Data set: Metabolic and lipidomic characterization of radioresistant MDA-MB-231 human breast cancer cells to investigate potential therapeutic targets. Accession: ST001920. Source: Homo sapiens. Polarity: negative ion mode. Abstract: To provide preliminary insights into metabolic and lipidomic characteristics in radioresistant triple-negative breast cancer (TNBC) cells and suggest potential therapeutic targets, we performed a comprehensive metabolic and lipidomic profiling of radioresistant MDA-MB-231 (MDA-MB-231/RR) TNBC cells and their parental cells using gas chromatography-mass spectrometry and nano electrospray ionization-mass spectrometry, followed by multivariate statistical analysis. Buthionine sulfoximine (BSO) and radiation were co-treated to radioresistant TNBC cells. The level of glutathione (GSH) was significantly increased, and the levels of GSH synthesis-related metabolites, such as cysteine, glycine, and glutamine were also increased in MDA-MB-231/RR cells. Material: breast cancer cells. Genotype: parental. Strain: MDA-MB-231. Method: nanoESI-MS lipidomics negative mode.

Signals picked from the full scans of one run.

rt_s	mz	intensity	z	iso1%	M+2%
52	787.3	7.4e3	-	-	-
52	785.3	6.2e3	-	-	-
52	608.1	5.8e3	-	-	-
53	583.9	5.9e3	-	-	-
53	596.2	5.9e3	-	-	-
53	564.5	8.5e3	-	-	-
53	760.6	7.7e3	-	-	-
53	584.7	1.1e4	-	-	-
53	887.6	8.0e3	-	-	-
53	537.1	1.1e4	-	-	-
54	536.5	6.7e3	-	-	-
54	565.3	8.9e3	-	-	-
54	608.7	6.4e3	-	-	-
54	564.0	1.0e4	-	-	-
55	788.1	9.8e3	1	61	-
55	885.6	9.4e3	-	-	-
55	535.0	9.0e3	1	54	-
55	561.1	6.8e3	-	-	-
55	578.1	5.9e3	1	57	-
55	785.9	1.1e4	-	-	-
55	594.2	1.3e4	-	-	-
55	747.6	6.5e3	-	-	-
55	787.9	6.0e3	-	-	-
55	586.6	5.9e3	-	-	-
55	561.8	6.0e3	-	-	-
55	566.4	5.9e3	-	-	-
55	564.8	8.6e3	-	-	-
55	616.0	6.7e3	-	-	-
56	586.9	7.6e3	-	-	-
56	786.1	1.1e4	-	-	-
56	863.6	7.0e3	-	-	-
56	585.7	6.2e3	-	-	-
56	562.5	9.3e3	-	-	-
56	537.3	9.5e3	-	-	-
56	536.7	8.9e3	-	-	-
56	759.9	7.9e3	-	-	-
56	863.5	6.9e3	-	-	-
57	564.0	1.1e4	-	-	-
57	835.7	6.0e3	-	-	-
57	596.3	6.8e3	1	47	-
57	561.9	6.6e3	-	-	-
57	535.0	8.4e3	-	-	-
57	887.6	7.9e3	-	-	-
58	565.0	9.3e3	-	-	-
58	608.4	6.0e3	-	-	-
58	835.6	6.0e3	-	-	-
58	595.1	5.9e3	-	-	-
58	885.6	9.7e3	1	47	-
58	747.7	8.4e3	-	-	-
58	566.1	8.0e3	-	-	-
58	596.2	6.0e3	-	-	-
58	609.1	6.6e3	-	-	-
58	536.1	5.9e3	-	-	-
58	537.0	1.2e4	-	-	-
58	788.1	8.3e3	-	-	-
58	788.4	1.0e4	-	-	-
58	585.2	9.3e3	-	-	-
58	562.2	7.8e3	-	-	-
59	788.6	9.6e3	1	48	-
59	536.5	8.4e3	-	-	-
59	787.8	8.3e3	-	-	-
59	563.3	1.2e4	-	-	-
59	760.2	7.4e3	-	-	-
59	807.6	6.4e3	-	-	-
59	562.6	1.2e4	-	-	-
59	565.5	7.5e3	-	-	-
59	785.3	7.1e3	-	-	-
59	564.2	1.0e4	-	-	-
60	885.6	9.1e3	-	-	-
60	789.4	6.1e3	-	-	-
60	558.9	5.9e3	-	-	-
60	560.9	6.7e3	-	-	-
60	568.2	5.9e3	-	-	-
60	786.5	1.0e4	-	-	-
60	596.2	5.9e3	-	-	-
61	887.6	7.8e3	-	-	-
61	585.7	6.0e3	-	-	-
61	595.2	6.1e3	-	-	-
61	585.0	1.2e4	-	-	-
61	616.0	6.3e3	-	-	-
61	564.4	8.5e3	-	-	-
61	788.0	6.9e3	-	-	-
61	583.2	6.8e3	-	-	-
61	561.1	6.9e3	-	-	-
62	563.0	1.5e4	-	-	-
62	565.5	7.0e3	-	-	-
62	587.1	6.9e3	-	-	-
62	536.6	7.5e3	-	-	-
62	788.6	1.1e4	-	-	-
62	594.2	1.1e4	-	-	-
62	586.7	6.1e3	-	-	-
63	747.6	6.9e3	-	-	-
63	789.3	6.0e3	-	-	-
63	586.2	5.8e3	-	-	-
63	594.3	9.4e3	-	-	-
63	584.4	8.2e3	-	-	-
63	596.3	6.8e3	-	-	-
63	565.3	8.2e3	-	-	-
64	562.2	7.9e3	-	-	-
64	584.0	6.0e3	-	-	-
64	786.2	1.1e4	-	-	-
64	584.7	1.0e4	-	-	-
64	760.3	7.8e3	-	-	-
64	863.6	6.6e3	-	-	-
64	835.6	6.6e3	-	-	-
64	608.7	5.8e3	-	-	-
64	788.7	8.5e3	-	-	-
64	760.7	6.5e3	1	78	-
64	566.1	7.1e3	-	-	-
64	610.3	6.3e3	-	-	-
64	563.1	1.6e4	-	-	-
64	786.1	1.2e4	-	-	-
64	885.6	1.1e4	-	-	-
65	535.1	8.3e3	-	-	-
65	559.0	6.7e3	-	-	-
65	560.9	6.6e3	-	-	-
65	565.1	1.0e4	-	-	-
65	586.9	6.8e3	-	-	-
65	566.4	7.0e3	-	-	-
65	863.6	5.9e3	-	-	-
65	534.6	5.9e3	-	-	-
65	788.3	1.0e4	-	-	-
65	593.7	6.7e3	-	-	-
65	536.1	5.9e3	-	-	-
66	788.5	9.5e3	-	-	-
66	536.6	7.4e3	-	-	-
66	584.3	8.5e3	-	-	-
66	887.6	7.7e3	1	40	-
66	787.8	6.7e3	-	-	-
66	608.3	6.0e3	-	-	-
66	564.2	1.1e4	-	-	-
66	586.0	7.0e3	-	-	-
67	564.6	8.2e3	-	-	-
67	596.3	6.7e3	-	-	-
67	807.9	5.9e3	-	-	-
67	609.2	6.1e3	-	-	-
67	535.1	8.2e3	-	-	-
68	616.1	6.0e3	-	-	-
68	786.5	1.1e4	-	-	-
68	565.0	9.7e3	-	-	-
68	561.1	6.7e3	-	-	-
68	788.6	9.3e3	-	-	-
68	586.1	6.8e3	-	-	-
68	585.1	1.1e4	-	-	-
68	584.3	7.4e3	-	-	-
69	786.0	1.2e4	-	-	-
69	593.6	7.6e3	-	-	-
69	537.2	1.0e4	-	-	-
69	559.1	6.7e3	-	-	-
69	539.1	5.9e3	-	-	-
69	584.8	1.1e4	-	-	-
69	565.3	7.6e3	-	-	-
69	785.5	8.7e3	-	-	-
69	863.6	6.4e3	-	-	-
69	610.8	6.1e3	-	-	-
69	760.2	8.5e3	-	-	-
69	596.2	7.0e3	-	-	-
70	594.1	1.1e4	-	-	-
70	564.8	9.4e3	-	-	-
70	584.7	1.1e4	-	-	-
70	562.9	1.5e4	-	-	-
70	562.4	1.1e4	-	-	-
70	536.4	6.0e3	-	-	-
70	536.6	8.6e3	-	-	-
70	535.0	8.6e3	-	-	-
70	760.0	7.4e3	-	-	-
70	586.0	6.7e3	-	-	-
70	785.7	1.1e4	-	-	-
70	807.4	6.0e3	-	-	-
71	616.1	5.8e3	-	-	-
71	786.9	1.0e4	-	-	-
71	561.3	6.5e3	-	-	-
71	563.9	9.0e3	-	-	-
71	562.6	8.5e3	-	-	-
71	887.6	6.4e3	-	-	-
71	566.1	6.4e3	-	-	-
71	788.0	7.9e3	-	-	-
71	835.6	6.5e3	-	-	-
72	586.6	7.2e3	-	-	-
72	887.6	6.3e3	-	-	-
72	610.3	6.1e3	-	-	-
72	760.5	9.0e3	-	-	-
72	616.0	6.9e3	-	-	-
72	537.0	1.1e4	1	34	-
72	565.1	8.9e3	-	-	-
73	568.2	6.2e3	-	-	-
73	885.6	1.1e4	-	-	-
73	585.1	1.1e4	-	-	-
73	786.4	1.2e4	-	-	-
73	788.4	1.2e4	-	-	-
73	785.6	8.8e3	-	-	-
73	561.0	6.6e3	-	-	-
74	558.8	5.9e3	-	-	-
74	583.0	5.9e3	-	-	-
74	586.9	7.7e3	-	-	-
74	747.5	6.5e3	-	-	-
74	584.1	6.1e3	-	-	-
74	565.7	5.9e3	-	-	-
74	747.6	5.8e3	-	-	-
74	863.6	5.9e3	1	59	-
